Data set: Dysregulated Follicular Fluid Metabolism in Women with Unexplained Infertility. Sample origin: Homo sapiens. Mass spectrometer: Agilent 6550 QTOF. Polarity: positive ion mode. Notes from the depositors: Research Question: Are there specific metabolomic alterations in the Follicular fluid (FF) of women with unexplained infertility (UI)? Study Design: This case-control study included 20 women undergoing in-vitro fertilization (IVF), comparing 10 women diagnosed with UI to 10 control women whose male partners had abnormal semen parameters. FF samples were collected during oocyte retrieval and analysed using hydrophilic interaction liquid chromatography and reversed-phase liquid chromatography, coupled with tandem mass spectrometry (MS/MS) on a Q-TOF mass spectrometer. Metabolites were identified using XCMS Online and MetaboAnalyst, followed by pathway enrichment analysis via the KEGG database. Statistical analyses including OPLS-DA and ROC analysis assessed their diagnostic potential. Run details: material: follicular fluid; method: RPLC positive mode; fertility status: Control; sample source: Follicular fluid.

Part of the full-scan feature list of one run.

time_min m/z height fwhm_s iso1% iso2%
2.93 143.1161 2.4e4 22 - -
2.99 227.0861 2.0e4 35 11 -
2.99 139.1096 1.8e4 22 12 -
3.04 302.1934 1.8e5 21 14 2
3.04 165.0290 2.1e4 19 7 -
3.11 247.1420 1.4e6 38 14 1
3.11 188.0687 1.4e6 38 12 1
3.11 118.0636 2.1e5 38 10 -
3.11 144.0787 1.9e5 38 11 -
3.11 146.0580 1.5e5 38 10 -
3.11 170.0579 5.6e4 38 13 -
3.11 117.0562 4.5e4 38 - -
3.11 143.0711 4.3e4 38 - -
3.11 115.0529 3.8e4 40 12 -
3.11 142.0631 2.1e4 38 - -
3.24 202.1780 1.2e6 18 11 1
3.24 144.1001 5.4e5 16 7 -
3.24 102.0900 2.6e4 22 7 -
3.32 160.1312 7.8e4 16 9 -
3.37 293.2402 2.5e4 50 17 2
3.66 157.0953 1.7e4 16 10 -
3.77 217.1028 2.0e4 25 10 -
3.91 211.1417 3.2e4 39 13 -
3.91 215.0866 2.0e4 22 8 -
4.02 218.1368 4.9e5 16 10 1
4.02 231.1178 2.2e5 16 8 1
4.09 100.0743 3.2e5 20 5 -
4.17 118.0847 1.4e5 73 - -
4.17 360.1981 2.1e4 17 18 -
4.17 170.0787 1.9e4 20 12 -
4.24 227.1733 3.5e5 17 11 -
4.24 245.0972 7.0e4 12 7 -
4.24 249.1544 2.8e4 12 15 -
4.24 149.0216 2.2e4 30 - -
4.24 209.1622 1.8e4 16 - -
4.24 181.0823 1.7e4 39 13 -
4.31 229.1525 2.8e6 16 11 1
4.31 261.1281 1.7e5 12 10 -
4.31 239.1462 4.1e4 12 - -
4.38 208.1310 5.2e4 17 - -
4.38 346.2190 2.6e4 19 - -
4.38 232.0612 2.3e4 17 - -
4.43 354.0680 1.8e4 35 21 7
4.52 245.1330 1.3e5 15 11 -
4.52 179.1022 2.5e4 15 12 -
4.52 194.1153 1.9e4 99 - -
4.56 114.0900 2.0e6 16 6 -
4.56 385.1439 1.5e6 22 17 2
4.56 345.1519 8.9e5 22 16 -
4.56 408.2198 6.0e5 22 19 3
4.56 380.1884 4.1e5 22 15 3
4.56 173.0791 3.7e5 22 7 1
4.56 217.1047 1.3e5 22 11 2
4.56 363.1615 1.3e5 22 16 4
4.56 401.1162 7.5e4 22 17 8
4.56 394.2032 6.8e4 22 19 4
4.56 155.0684 3.8e4 27 - -
4.56 272.1825 2.7e4 16 - -
4.56 118.1213 2.5e4 14 - -
4.63 235.1784 7.7e5 18 14 1
4.63 232.1520 5.4e5 19 11 1
4.63 259.1125 6.4e4 14 10 -
4.70 158.1158 2.7e6 16 8 -
4.70 275.1438 2.5e5 12 10 -
4.70 280.1513 5.8e4 19 - -
4.75 100.0743 3.9e5 15 5 -
4.82 289.1228 6.5e4 14 - -
4.82 246.2030 5.1e4 26 15 -
4.82 259.1486 2.3e4 14 11 -
4.88 185.1266 9.7e5 14 8 -
4.88 126.0900 4.2e5 14 7 -
4.88 305.1543 1.4e5 17 12 2
4.88 125.1056 1.2e5 14 - -
4.88 207.1080 8.2e4 14 - -
4.88 283.1722 6.2e4 14 - -
4.88 143.1162 4.0e4 14 - -
4.88 314.1569 2.6e4 20 19 -
4.88 149.0215 2.5e4 23 10 -
4.88 165.0868 2.4e4 14 - -
4.88 123.0786 1.9e4 90 - -
4.88 273.1278 1.9e4 20 15 -
4.93 246.1677 2.9e5 13 13 2
4.93 389.1768 5.1e4 23 - -
4.93 102.1261 4.1e4 13 - -
4.93 219.1718 2.0e4 26 - -
4.98 316.2091 4.1e5 16 15 2
4.98 241.1521 3.6e5 13 11 1
4.98 289.1594 1.9e5 13 11 -
4.98 429.1691 1.1e5 19 18 3
4.98 355.1328 8.5e4 22 15 3
4.98 378.2083 8.4e4 16 19 -
4.98 333.1007 5.6e4 71 18 4
4.98 452.2443 5.3e4 19 21 4
4.98 350.1775 4.8e4 19 19 -
4.98 424.2135 4.1e4 16 17 -
4.98 267.1771 3.4e4 13 15 -
4.98 195.1354 2.9e4 19 15 -
4.98 333.1497 2.2e4 30 17 -
5.04 303.1384 9.2e4 12 11 -
5.09 400.0731 1.1e5 15 17 5
5.09 153.0761 9.2e4 15 8 -
5.09 216.0661 8.9e4 15 12 4
5.09 221.1674 3.6e4 13 28 -
5.09 441.3272 2.2e4 15 28 -
5.14 384.0791 2.5e6 15 17 5
5.14 200.0355 7.5e5 15 10 4
5.14 138.0533 4.9e5 19 8 1
5.14 416.2240 1.7e5 12 19 -
5.14 152.0688 1.3e5 19 - -
5.14 319.1695 9.6e4 18 14 3
5.14 110.0587 5.8e4 15 - -
5.14 122.0583 4.1e4 15 - -
5.14 297.1875 3.4e4 12 - -
5.14 255.1703 2.7e4 37 18 -
5.14 130.1572 2.4e4 12 - -
5.14 136.0373 2.1e4 15 - -
5.14 107.0720 1.7e4 15 - -
5.19 218.2089 7.4e4 15 12 -
5.19 303.1745 5.5e4 13 14 -
5.19 304.2081 4.9e4 13 31 6
5.19 215.0440 2.3e4 18 - -
5.19 273.0857 2.3e4 18 - -
5.23 345.1514 3.5e6 21 16 2
5.23 367.1332 1.2e6 18 16 2
5.23 390.2090 8.2e5 18 18 3
5.23 362.1779 8.0e5 18 17 3
5.23 376.1926 7.0e4 18 - -
5.23 383.1060 4.9e4 21 - -
5.23 317.1546 4.3e4 12 17 -
5.30 260.1829 4.2e5 11 11 -
5.30 349.1796 8.4e4 11 - -
5.30 344.2244 5.0e4 9 - -
5.30 327.1977 4.8e4 11 - -
5.34 399.1591 4.7e5 18 17 3
5.34 422.2345 2.4e5 18 20 3
5.34 394.2032 1.7e5 18 16 3
5.34 359.1663 1.2e5 22 18 -
5.34 333.1847 9.9e4 15 14 3
5.34 217.1045 9.3e4 21 10 2
5.34 310.1978 9.2e4 15 - -
5.34 187.0939 8.9e4 25 10 -
5.34 311.2021 5.7e4 13 - -
5.34 300.2134 5.3e4 13 16 -
5.34 377.1780 3.7e4 19 - -
5.34 167.0680 1.7e4 47 - -
5.44 387.1769 1.4e6 28 23 -
5.44 238.0966 2.3e5 13 13 30
5.44 409.1583 2.2e5 25 20 3
5.44 286.1984 2.1e5 13 15 -
5.44 404.2029 2.0e5 28 24 4
5.44 521.3300 9.5e4 16 26 30
5.44 111.0428 6.7e4 407 - -
5.44 125.0137 5.6e4 16 - -
5.44 267.1197 4.2e4 28 15 -
5.44 121.0629 4.1e4 28 - -
5.44 425.1316 3.4e4 25 22 9
5.44 308.1820 2.0e4 16 30 -
5.44 369.1646 1.9e4 21 21 -
5.44 281.0987 1.9e4 28 17 -
5.44 103.0529 1.9e4 28 - -
5.44 207.0543 1.8e4 13 - -
5.49 340.2566 8.2e5 13 19 -
5.49 105.0684 3.6e5 28 8 -
5.49 362.2381 2.1e5 9 19 -
5.49 485.3541 2.1e5 16 24 4
5.49 243.1803 1.6e5 16 27 -
5.49 418.2184 1.2e5 31 25 -
5.49 385.3130 7.6e4 13 23 -
5.49 322.2455 5.2e4 13 18 -
5.49 302.1929 2.2e4 18 - -
5.49 358.2418 2.1e4 16 - -
5.55 432.2344 1.8e6 31 24 3
5.55 246.2398 8.4e4 19 13 -
5.55 332.2393 3.1e4 16 21 -
5.55 361.1792 2.7e4 16 - -
5.60 288.2144 8.4e5 13 16 2
5.60 219.1719 1.3e5 16 15 -
5.60 334.2342 1.1e5 16 20 -
5.60 585.3686 3.8e4 16 31 -
5.60 293.1881 2.6e4 12 40 -
5.60 312.2126 2.2e4 25 - -
5.60 248.2189 2.2e4 13 - -
5.64 388.2509 8.3e4 9 15 -
5.64 393.2059 6.9e4 12 - -
5.64 377.2107 5.1e4 12 22 -
5.64 371.2237 4.1e4 12 23 -
5.64 372.2551 2.7e4 16 18 -
5.64 355.2285 2.0e4 12 - -
5.71 314.2299 8.2e5 16 18 -
5.71 302.2294 6.5e4 13 16 -
5.71 359.1992 2.4e4 16 18 -
5.71 177.0859 1.9e4 16 - -
5.76 294.1570 9.1e4 13 19 -
5.76 122.0950 2.9e4 13 - -
5.76 275.1969 1.9e4 19 22 -
5.81 347.2177 4.8e4 45 21 -
5.87 393.2826 1.4e6 29 22 3
5.87 407.2979 2.6e5 29 22 3
5.87 158.1519 1.7e5 16 11 -
5.92 376.2585 1.3e7 35 40 5
5.92 768.5311 8.1e4 29 44 11
5.92 292.1984 5.2e4 29 22 -
5.92 432.2756 5.2e4 11 - -
5.92 414.2108 4.4e4 26 - -
5.92 437.2311 3.8e4 14 21 -
5.92 491.2518 2.1e4 23 30 -
5.92 358.2463 1.8e4 32 21 -
5.92 416.2805 1.7e4 17 16 -
5.98 398.2379 1.4e6 33 22 3
5.98 751.5060 1.4e6 20 45 11
5.98 773.4883 7.1e5 23 47 10
5.98 582.8536 9.6e4 20 72 -
5.98 395.2290 7.1e4 26 49 -
5.98 207.6047 2.9e4 26 28 -
6.04 421.3139 4.8e6 38 24 3
6.04 328.2443 2.8e4 26 21 -
6.04 435.2508 1.7e4 13 - -
6.09 279.0907 2.6e5 19 17 -
6.09 316.2450 2.1e5 23 18 -
6.14 453.3392 1.8e5 12 24 4
6.14 475.3207 1.2e5 12 - -
6.14 435.3281 6.0e4 50 27 -
6.19 366.0688 1.3e6 22 16 4
6.19 360.2140 7.1e5 15 21 3
6.19 313.2130 5.8e4 55 - -
6.19 481.2567 3.3e4 10 - -
6.19 459.2753 2.0e4 12 - -
6.24 331.2239 2.9e6 31 20 -
6.24 353.2051 1.1e5 28 22 -
6.24 410.2160 4.2e4 27 24 32
6.24 287.1973 3.4e4 33 - -
6.24 661.4390 1.9e4 21 48 19
6.30 557.2162 9.3e5 21 25 5
6.30 552.2607 4.6e5 21 25 5
6.30 517.2234 2.4e5 27 25 5
6.30 333.2367 1.5e5 24 18 3
6.30 573.1871 4.8e4 24 25 11
6.30 389.1773 1.9e4 24 - -
6.30 173.0789 1.9e4 33 10 -
6.30 217.1046 1.7e4 27 - -
6.34 580.2919 5.0e5 21 26 5
6.34 289.2131 8.3e4 24 19 3
6.34 566.2749 4.7e4 21 27 7
6.45 437.1889 5.5e4 30 26 4
6.45 520.3274 5.1e4 12 26 -
6.45 326.0819 2.9e4 20 21 30
6.45 601.2405 2.1e4 24 28 -
6.49 460.2658 8.5e5 28 26 4
6.49 415.2083 4.6e5 28 25 4
6.49 274.2714 2.1e5 33 16 2
6.49 119.0841 1.2e5 30 11 -
6.49 235.1670 5.9e4 30 18 -
6.49 446.2493 4.5e4 28 28 -
6.49 392.2503 3.7e4 30 - -
6.49 525.2827 2.6e4 12 - -
6.49 437.3079 1.8e4 30 44 -
6.55 432.2375 1.1e5 42 25 5
6.55 342.2607 8.1e4 32 19 -
6.55 566.4221 6.3e4 11 32 -
6.55 588.4036 4.6e4 11 32 -
6.55 269.1625 3.2e4 30 18 -
6.55 399.3210 1.8e4 24 28 -
6.59 286.1408 1.3e5 25 17 2
6.59 387.1877 1.1e5 30 20 -
6.59 329.2083 5.5e4 25 24 -
6.59 390.2080 4.5e4 39 20 -
6.59 550.2799 3.7e4 24 24 -
6.59 527.2044 2.8e4 27 24 -
6.59 290.2658 2.1e4 33 18 -
6.59 416.3118 2.0e4 15 26 -
6.59 522.2490 1.9e4 24 27 -
6.64 562.2809 2.0e5 24 27 6
6.64 534.2498 1.6e5 21 24 6
6.64 309.0867 2.7e4 21 16 33
6.64 311.1979 2.5e4 27 25 -
6.64 249.1821 2.2e4 30 20 -
6.64 548.2643 1.9e4 24 30 -
6.70 539.2052 1.7e5 24 22 5
6.70 564.3531 3.8e4 13 - -
6.70 370.1974 1.8e4 28 27 -
6.80 594.3059 3.4e4 27 31 -
6.80 571.2301 3.1e4 24 25 -
6.80 318.2954 2.2e4 33 18 -
6.84 317.2433 7.7e5 37 17 2
6.84 288.2868 8.6e4 39 18 -
6.84 360.2863 8.5e4 110 24 -
6.84 191.1773 7.8e4 37 15 -
6.84 299.2338 7.7e4 37 22 -
6.84 151.0949 3.5e4 34 9 -
6.84 339.2245 3.3e4 34 - -
6.89 315.2305 1.0e7 46 28 -
6.89 381.2579 4.6e5 30 21 3
6.89 337.2109 4.1e5 30 21 -
6.89 404.3334 2.6e5 34 21 3
6.89 297.2186 1.6e5 33 19 -
6.89 629.4507 1.5e5 28 40 18
6.89 341.2647 4.7e4 30 - -
6.89 135.1151 4.6e4 37 14 -
6.89 115.0529 3.2e4 63 - -
6.89 457.2213 3.2e4 37 35 11
6.89 281.2231 2.7e4 37 21 -
6.89 608.3783 2.5e4 11 - -
6.89 255.2076 2.2e4 55 21 -
6.95 109.0635 4.5e4 40 10 -
6.95 128.0604 2.9e4 43 - -
6.95 585.2641 2.2e4 28 39 -
6.95 253.2125 2.0e4 37 22 -
6.95 273.2178 1.8e4 40 22 -
6.99 368.2759 1.1e5 37 21 -
6.99 455.3081 2.7e4 104 31 -
7.05 344.2760 9.1e4 36 21 -
7.05 279.2074 3.4e4 30 20 -
7.05 356.2754 1.7e4 39 - -
7.09 609.2763 5.3e5 28 34 7
7.13 304.2812 4.3e4 40 19 -
7.13 163.0367 2.6e4 36 - -
7.13 473.3177 2.5e4 37 31 -
7.20 301.1386 1.1e6 37 16 2
7.20 579.2875 1.1e5 28 - -
7.25 149.0220 1.2e6 36 8 1
7.25 279.1565 4.4e5 36 14 2
7.25 205.0839 1.9e5 36 11 1
7.25 121.0271 1.2e5 40 8 -
7.25 327.0746 2.1e4 34 - -
7.25 412.2882 1.7e4 19 - -
7.31 324.2141 3.8e5 40 18 2
7.35 729.2881 1.6e5 21 33 8
7.35 724.3326 1.3e5 21 31 7
7.35 689.2944 2.4e4 25 38 -
7.40 752.3643 3.1e5 25 34 8
7.40 738.3470 2.1e4 28 37 -
7.47 414.2975 5.0e4 28 - -
7.47 471.3031 4.5e4 35 50 -
7.47 432.3085 2.3e4 32 - -
7.51 512.3291 3.2e4 35 24 -
7.51 345.2381 1.8e4 35 28 -
7.55 358.2901 2.5e4 42 24 -
7.55 330.1933 2.1e4 79 - -
7.67 370.2918 2.8e5 35 20 -
7.67 734.3521 3.7e4 26 35 11
7.67 548.3271 3.1e4 29 35 9
7.67 255.0808 2.9e4 39 18 -
7.67 711.2762 2.2e4 29 38 -
7.67 706.3209 2.2e4 29 34 17
7.67 447.3055 2.2e4 33 31 -
7.72 445.2906 2.0e4 33 32 -
7.72 722.3521 2.0e4 26 38 -
7.78 302.3022 4.9e4 35 20 -
7.78 280.2603 2.2e4 42 - -
7.78 766.3779 1.7e4 23 35 -
7.83 142.9998 2.8e4 285 - -
7.88 269.1868 3.1e4 33 24 -
7.88 395.2912 2.4e4 49 - -
7.88 127.0225 1.7e4 83 - -
7.94 396.3070 6.8e4 36 - -
7.94 357.2742 4.5e4 30 - -
7.94 435.2827 2.3e4 36 32 -
7.94 319.2221 1.8e4 42 19 -
8.00 316.3185 6.5e4 39 20 -
8.00 279.2284 3.9e4 36 23 -
8.05 271.2029 1.2e5 36 20 -
8.05 118.0847 4.4e4 137 - -
8.05 295.2234 2.5e4 39 20 -
8.05 317.2069 1.9e4 26 21 -
8.11 298.2707 2.0e4 32 26 -
8.11 277.2132 2.0e4 36 20 -
8.11 303.2287 1.8e4 39 28 -
8.16 372.3071 8.0e4 38 24 5
8.16 437.2983 6.5e4 29 30 -
8.16 321.2367 3.7e4 35 22 -
8.16 263.2341 1.9e4 35 22 -
8.21 490.2859 8.6e4 26 23 -
8.21 397.3069 7.5e4 35 - -
8.21 439.3139 4.3e4 29 - -
8.21 253.1923 2.9e4 35 21 -
8.27 468.3051 9.0e5 28 23 3
8.27 399.3226 8.9e4 35 25 -
8.27 460.3736 2.8e4 34 33 -
8.27 260.2342 2.1e4 44 24 -
8.27 429.2957 1.9e4 74 - -
8.32 924.4361 1.1e5 28 41 12
8.32 443.2756 4.9e4 28 28 -
8.32 901.3593 3.3e4 28 40 13
8.37 415.3165 9.9e4 25 31 -
8.37 413.3009 8.7e4 32 29 -
8.37 896.4039 3.1e4 32 41 14
8.37 478.3837 2.2e4 25 30 -
8.42 516.3011 9.1e4 19 26 -
8.42 431.3110 5.8e4 22 32 -
8.42 512.3292 3.4e4 25 27 -
8.42 383.3261 1.8e4 41 36 -
8.47 494.3202 1.4e6 22 24 -
8.47 344.2090 2.7e5 24 24 3
8.47 398.3222 1.3e5 22 - -
8.47 368.2872 1.9e4 12 24 -
8.47 500.2707 1.9e4 22 28 -
8.47 417.3311 1.8e4 31 31 -
8.47 524.2703 1.7e4 25 32 -
8.52 482.3203 4.5e5 18 23 4
8.52 478.2886 1.4e5 21 26 -
